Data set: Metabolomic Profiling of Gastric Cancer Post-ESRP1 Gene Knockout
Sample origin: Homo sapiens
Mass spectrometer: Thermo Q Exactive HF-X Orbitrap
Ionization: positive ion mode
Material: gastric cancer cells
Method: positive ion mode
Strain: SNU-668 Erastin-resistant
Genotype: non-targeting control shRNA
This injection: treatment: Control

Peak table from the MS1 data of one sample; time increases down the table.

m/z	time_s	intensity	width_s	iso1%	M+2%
303.0551	365	1.1e6	14	-	-
502.3151	366	9.3e6	4	36	-
846.4417	366	7.1e6	2	56	-
473.1567	366	6.8e6	3	39	42
295.1171	366	6.2e6	3	-	-
494.2528	366	6.0e6	2	30	-
397.2002	366	4.8e6	4	31	-
117.0700	366	4.2e6	4	-	-
84.0670	366	3.9e6	5	-	-
851.3975	366	3.9e6	2	65	-
85.1016	366	3.6e6	45	-	-
867.3707	366	3.2e6	2	49	-
133.0647	366	3.1e6	4	-	-
495.1518	366	3.1e6	3	-	-
172.5707	366	2.6e6	3	-	-
260.6215	366	2.5e6	2	-	-
103.0545	366	2.4e6	4	-	-
500.1756	366	2.4e6	3	-	-
633.2969	366	2.3e6	2	-	-
177.1272	366	2.1e6	3	-	-
533.2137	366	1.8e6	4	-	-
129.0546	366	1.6e6	4	-	-
458.2529	366	1.6e6	3	-	-
357.2670	366	1.5e6	9	-	-
249.1224	366	1.4e6	2	-	-
111.0442	366	1.4e6	4	-	-
103.8010	366	1.2e6	3	-	-
103.8029	366	1.2e6	2	-	-
145.1011	366	1.1e6	4	-	-
106.0653	366	1.1e6	4	-	-
460.2682	366	1.4e7	5	28	-
248.6122	366	4.1e6	3	-	-
182.0091	366	3.8e6	2	-	-
228.0991	366	3.3e6	3	-	-
115.0544	366	3.2e6	3	-	-
299.1485	366	1.9e6	2	-	-
263.1274	366	1.4e6	3	-	-
152.0388	366	1.2e6	4	-	-
133.1011	366	8.8e5	4	-	-
390.3569	367	6.2e6	3	34	-
